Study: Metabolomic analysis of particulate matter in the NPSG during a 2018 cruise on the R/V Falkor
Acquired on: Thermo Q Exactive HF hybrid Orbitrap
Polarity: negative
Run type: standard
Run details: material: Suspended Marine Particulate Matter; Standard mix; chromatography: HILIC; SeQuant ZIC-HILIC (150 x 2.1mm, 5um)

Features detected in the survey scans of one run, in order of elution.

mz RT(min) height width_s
184.062 16.55 1.1e5 8
142.040 16.55 1.1e5 7
204.089 16.55 1.0e5 7
166.053 16.55 6.7e4 5
76.003 16.56 1.8e5 9
94.029 16.56 1.2e5 9
137.940 16.56 1.0e5 13
108.056 16.56 8.5e4 16
122.035 16.58 5.9e5 13
107.024 16.58 4.4e5 12
140.046 16.58 1.3e5 29
164.082 16.58 9.8e4 9
61.027 16.59 2.8e5 42
123.019 16.59 1.4e5 11
60.976 16.59 1.0e5 5
156.942 16.61 1.4e5 20
85.028 16.61 1.2e5 10
207.953 16.61 1.2e5 13
61.004 16.62 1.7e5 18
227.327 16.62 1.7e5 24
61.009 16.64 1.2e5 12
157.997 16.64 1.1e5 9
99.044 16.64 9.3e4 19
256.947 16.65 1.3e5 5
61.006 16.65 1.2e5 8
60.974 16.68 2.0e5 22
213.073 16.68 9.7e4 6
121.028 16.76 1.7e5 27
125.899 16.76 1.1e5 36
90.009 16.78 2.4e5 5
150.030 16.78 1.3e5 10
160.051 16.78 1.2e5 4
134.071 16.78 1.1e5 10
166.054 16.78 9.9e4 11
185.082 16.78 7.8e4 5
346.872 16.79 9.1e4 15
134.985 16.79 9.0e4 6
178.061 16.79 8.5e4 6
227.322 16.81 1.9e5 23
83.993 16.81 9.9e4 10
116.024 16.81 8.4e4 5
80.964 16.82 3.8e5 33
249.970 16.82 1.1e5 34
207.953 16.82 9.5e4 5
348.870 16.85 9.5e4 6
61.001 16.88 5.4e5 7
102.027 16.90 1.1e5 24
117.003 16.90 9.4e4 6
256.947 16.91 1.5e5 9
157.997 16.91 1.1e5 5
190.073 16.93 1.7e5 18
227.326 16.93 1.5e5 4
119.060 16.93 1.3e5 7
135.970 16.93 9.3e4 13
169.051 16.93 8.2e4 8
117.091 16.94 6.5e4 5
201.077 16.96 1.4e5 9
66.009 16.97 5.2e5 5
125.035 16.97 3.2e5 5
187.062 16.97 2.2e5 16
152.046 16.97 1.6e5 33
100.039 16.97 1.5e5 36
104.024 16.97 1.4e5 5
135.030 16.97 1.2e5 7
127.050 16.97 8.0e4 8
81.045 16.99 5.8e5 5
131.035 16.99 5.6e5 8
121.051 16.99 5.4e5 9
130.040 16.99 5.0e5 8
95.024 16.99 4.7e5 5
150.066 16.99 4.6e5 10
82.040 16.99 4.4e5 5
171.067 16.99 4.4e5 8
123.055 16.99 4.2e5 21
108.019 16.99 4.2e5 4
107.024 16.99 4.2e5 8
110.035 16.99 4.1e5 5
157.051 16.99 4.1e5 15
124.051 16.99 4.1e5 5
133.051 16.99 4.0e5 5
175.062 16.99 3.9e5 15
159.067 16.99 3.9e5 8
111.055 16.99 3.6e5 8
138.066 16.99 3.6e5 5
65.997 16.99 3.6e5 17
162.066 16.99 3.2e5 13
121.040 16.99 3.0e5 5
186.078 16.99 2.8e5 9
147.067 16.99 2.6e5 17
99.019 16.99 2.6e5 9
93.008 16.99 2.6e5 5
149.046 16.99 2.5e5 9
161.046 16.99 2.5e5 12
67.029 16.99 2.4e5 20
69.008 16.99 2.4e5 12
111.019 16.99 2.4e5 5
137.035 16.99 2.3e5 5
150.030 16.99 2.1e5 8
146.071 16.99 2.1e5 12
133.040 16.99 2.1e5 9
116.024 16.99 2.0e5 14
164.046 16.99 1.9e5 22
135.055 16.99 1.8e5 12
94.003 16.99 1.7e5 5
166.061 16.99 1.7e5 7
140.046 16.99 1.7e5 17
123.019 16.99 1.6e5 13
134.071 16.99 1.5e5 6
60.979 16.99 1.4e5 7
113.034 16.99 1.3e5 30
191.093 16.99 1.3e5 9
138.030 16.99 1.3e5 20
165.077 16.99 1.2e5 15
161.082 16.99 1.2e5 29
108.056 16.99 1.1e5 5
120.019 16.99 1.1e5 5
139.050 16.99 1.1e5 15
160.062 16.99 1.1e5 6
158.046 16.99 1.0e5 9
198.956 16.99 7.9e4 5
118.040 17.00 5.5e5 9
90.009 17.00 3.9e5 5
202.073 17.00 2.7e5 17
198.078 17.00 1.8e5 23
146.035 17.00 1.8e5 18
188.057 17.00 1.4e5 13
101.034 17.00 1.2e5 22
174.067 17.00 1.2e5 9
133.059 17.00 1.1e5 10
203.093 17.00 1.1e5 7
129.091 17.00 9.6e4 17
183.067 17.00 9.2e4 6
127.039 17.00 8.9e4 8
96.976 17.03 1.2e5 15
102.027 17.03 8.3e4 5
61.009 17.05 1.4e5 28
159.030 17.05 9.0e4 12
60.870 17.06 5.8e5 29
96.056 17.06 1.3e5 18
194.969 17.06 1.0e5 6
99.044 17.08 1.0e5 7
177.077 17.09 2.7e5 9
172.062 17.09 2.0e5 16
176.082 17.09 8.0e4 12
144.056 17.12 2.5e5 15
96.008 17.12 1.8e5 25
184.062 17.12 1.4e5 17
94.029 17.12 1.3e5 35
201.077 17.14 1.5e5 10
60.974 17.15 1.6e5 25
137.940 17.15 1.4e5 42
83.993 17.15 1.0e5 17
61.036 17.20 2.2e5 57
149.962 17.20 2.0e5 66
311.897 17.20 1.0e5 11
60.870 17.21 5.5e5 13
160.051 17.21 2.7e5 5
96.969 17.21 2.3e5 10
89.013 17.21 2.1e5 11
173.082 17.21 1.9e5 18
135.055 17.21 1.7e5 8
60.974 17.21 1.7e5 38
134.071 17.21 1.4e5 14
119.060 17.21 1.2e5 10
60.978 17.21 1.2e5 14
127.039 17.21 8.7e4 10
60.967 17.23 5.7e5 5
61.004 17.23 1.2e5 7
80.916 17.24 1.5e5 93
249.970 17.26 1.1e5 9
89.023 17.26 1.0e5 15
256.947 17.27 1.1e5 15
250.963 17.27 9.9e4 5
142.962 17.27 7.7e4 7
117.003 17.27 7.1e4 12
161.082 17.30 8.8e4 9
172.062 17.33 9.9e4 6
60.957 17.35 1.6e5 8
107.933 17.35 7.5e4 12
95.979 17.38 1.5e5 70
116.024 17.38 1.1e5 10
194.969 17.38 8.6e4 8
216.089 17.38 7.2e4 7
346.872 17.39 9.9e4 21
78.918 17.41 1.4e5 68
61.009 17.41 1.3e5 24
123.901 17.44 2.5e5 24
310.898 17.44 9.4e4 14
61.017 17.45 4.8e5 11
125.899 17.45 1.0e5 33
171.138 17.45 7.5e4 13
227.326 17.47 1.6e5 20
157.000 17.47 7.4e4 10
61.010 17.48 1.4e5 51
60.974 17.50 1.4e5 6
84.008 17.50 9.0e4 7
129.091 17.51 1.0e5 21
116.024 17.53 1.3e5 8
76.997 17.53 8.8e4 10
125.899 17.54 9.9e4 30
184.062 17.54 9.4e4 6
80.964 17.56 4.1e5 15
173.104 17.56 2.3e5 21
140.046 17.56 1.2e5 6
158.007 17.56 9.9e4 7
134.071 17.56 9.9e4 7
128.034 17.56 9.5e4 8
311.897 17.56 9.1e4 18
61.001 17.57 5.6e5 8
66.009 17.59 3.6e5 19
173.082 17.59 1.6e5 13
96.008 17.59 1.6e5 20
138.030 17.59 1.4e5 12
161.082 17.59 1.2e5 6
157.997 17.59 1.1e5 12
110.043 17.59 1.0e5 24
205.072 17.59 8.2e4 11
207.953 17.61 1.2e5 23
311.398 17.61 9.2e4 9
65.013 17.62 4.9e5 9
60.980 17.62 1.4e5 6
150.030 17.64 1.4e5 21
173.046 17.64 1.3e5 16
127.050 17.64 1.1e5 5
67.029 17.65 9.5e4 7
127.039 17.67 9.6e4 8
60.870 17.68 5.5e5 7
206.952 17.68 4.3e5 322
99.044 17.68 1.1e5 24
208.949 17.70 1.1e5 31
134.984 17.70 9.9e4 17
113.034 17.70 9.3e4 14
256.947 17.71 1.0e5 26
171.067 17.73 5.8e5 4
121.051 17.73 5.6e5 28
133.051 17.73 4.8e5 4
107.043 17.73 4.3e5 15
150.066 17.73 4.2e5 4
159.067 17.73 4.2e5 9
175.062 17.73 3.7e5 4
189.078 17.73 3.5e5 12
173.082 17.73 2.2e5 4
152.046 17.73 2.1e5 12
96.056 17.73 2.0e5 18
111.019 17.73 2.0e5 25
172.062 17.73 1.8e5 21
164.046 17.73 1.7e5 14
201.078 17.73 1.4e5 24
151.050 17.73 1.4e5 7
140.046 17.73 1.4e5 13
185.082 17.73 1.3e5 12
184.062 17.73 1.2e5 7
123.019 17.73 1.0e5 5
78.918 17.73 8.8e4 8
133.059 17.74 1.3e5 29
215.093 17.74 8.4e4 11
85.028 17.77 1.0e5 11
60.977 17.79 1.3e5 9
130.040 17.80 5.8e5 9
157.051 17.80 4.5e5 5
90.009 17.80 3.2e5 4
147.067 17.80 3.0e5 5
93.008 17.80 2.8e5 5
190.073 17.80 2.0e5 15
146.035 17.80 1.8e5 17
198.078 17.80 1.7e5 16
228.089 17.80 1.2e5 15
83.993 17.80 1.1e5 20
157.015 17.82 1.4e5 12
139.050 17.83 1.0e5 24
203.093 17.83 9.8e4 11
311.398 17.83 8.3e4 8
157.997 17.83 6.9e4 6
199.170 17.85 1.3e5 35
60.974 17.86 2.0e5 38
127.039 17.86 1.4e5 11
129.091 17.86 1.0e5 40
76.997 17.86 7.8e4 14
346.872 17.86 7.5e4 8
157.000 17.88 1.3e5 14
67.029 17.89 1.3e5 5
61.009 17.91 1.2e5 6
213.073 17.91 1.0e5 20
135.970 17.91 9.1e4 15
118.040 17.92 5.7e5 5
116.024 17.92 1.6e5 34
134.071 17.92 1.4e5 18
78.918 17.92 1.2e5 9
89.013 17.92 1.1e5 4
138.030 17.92 1.1e5 15
166.061 17.92 8.4e4 6
60.974 17.94 1.3e5 8
117.003 17.94 9.2e4 9
114.935 17.95 3.8e5 190
60.957 17.95 1.8e5 5
215.074 17.95 7.3e4 7
174.940 17.97 1.5e5 57
134.985 17.97 8.9e4 29
60.967 17.98 2.9e5 5
146.024 17.98 6.5e4 11
60.967 18.00 4.2e5 11
61.010 18.00 1.7e5 29
208.949 18.00 1.4e5 10
61.017 18.01 4.6e5 9
99.044 18.01 7.7e4 7
157.997 18.03 1.2e5 14
220.938 18.03 1.1e5 9
123.019 18.03 9.8e4 6
87.019 18.03 7.1e4 10
95.979 18.04 1.4e5 26
150.959 18.06 2.0e5 29
61.002 18.07 5.5e5 8
128.034 18.07 1.0e5 15
185.082 18.07 1.0e5 17
346.872 18.07 8.9e4 7
135.030 18.07 8.4e4 7
175.062 18.09 4.2e5 6
119.024 18.09 2.7e5 23
133.040 18.09 1.9e5 5
201.078 18.09 1.7e5 13
94.029 18.09 1.5e5 8
150.030 18.09 1.4e5 14
135.055 18.09 1.3e5 16
84.008 18.09 1.3e5 34
110.043 18.09 1.2e5 7
166.061 18.09 1.2e5 9
227.320 18.09 1.1e5 7
173.977 18.09 7.9e4 7
60.869 18.10 5.0e5 4
107.024 18.10 3.0e5 9
75.008 18.10 2.1e5 8
190.073 18.10 1.6e5 12
96.056 18.10 1.5e5 26
100.039 18.10 1.1e5 18
89.023 18.10 9.0e4 23
125.899 18.12 8.3e4 6
199.170 18.13 1.1e5 9
178.061 18.13 9.5e4 5
203.093 18.13 7.2e4 5
214.081 18.15 7.3e4 7
227.325 18.18 2.0e5 15
60.979 18.22 1.4e5 26
60.974 18.24 1.5e5 23
61.010 18.25 1.6e5 34
152.046 18.27 1.7e5 7
140.045 18.27 1.3e5 21
205.072 18.27 1.3e5 15
61.010 18.27 1.3e5 14
84.008 18.27 1.3e5 7
98.035 18.27 1.0e5 10
89.013 18.27 9.0e4 7
135.055 18.27 8.2e4 5
60.967 18.28 4.3e5 8
157.051 18.30 4.5e5 7
150.030 18.30 2.0e5 13
108.039 18.30 1.7e5 5
172.062 18.30 1.6e5 8
133.059 18.30 1.5e5 8
185.082 18.30 1.3e5 4
165.078 18.30 9.3e4 15
102.027 18.30 6.9e4 7
107.043 18.32 3.6e5 12
99.044 18.32 9.6e4 15
134.984 18.32 9.6e4 29
208.949 18.36 1.4e5 24
157.000 18.39 1.1e5 13
127.039 18.39 8.8e4 8
95.024 18.41 5.1e5 5
107.043 18.41 4.3e5 6
177.078 18.41 3.5e5 5
120.019 18.41 1.4e5 14
311.897 18.41 1.2e5 20
76.997 18.41 1.1e5 18
61.002 18.44 5.2e5 5
157.997 18.44 1.1e5 11
96.976 18.44 1.1e5 11
61.009 18.45 1.6e5 19
138.030 18.45 1.5e5 30
137.940 18.45 1.5e5 94
89.023 18.47 1.1e5 25
134.985 18.48 1.1e5 32
98.035 18.54 1.2e5 5
99.044 18.54 9.9e4 6
198.956 18.54 8.4e4 32
125.035 18.56 3.1e5 6
140.046 18.56 1.9e5 9
157.015 18.56 1.4e5 39
191.057 18.56 1.4e5 10
205.072 18.56 1.2e5 19
128.034 18.56 8.3e4 7
143.070 18.56 7.1e4 14
152.046 18.57 2.1e5 7
110.043 18.57 1.5e5 32
203.093 18.57 1.2e5 12
178.062 18.57 1.1e5 17
102.027 18.57 7.0e4 5
194.969 18.59 1.4e5 16
134.985 18.59 8.8e4 6
117.003 18.59 7.8e4 9
156.942 18.60 8.3e4 16
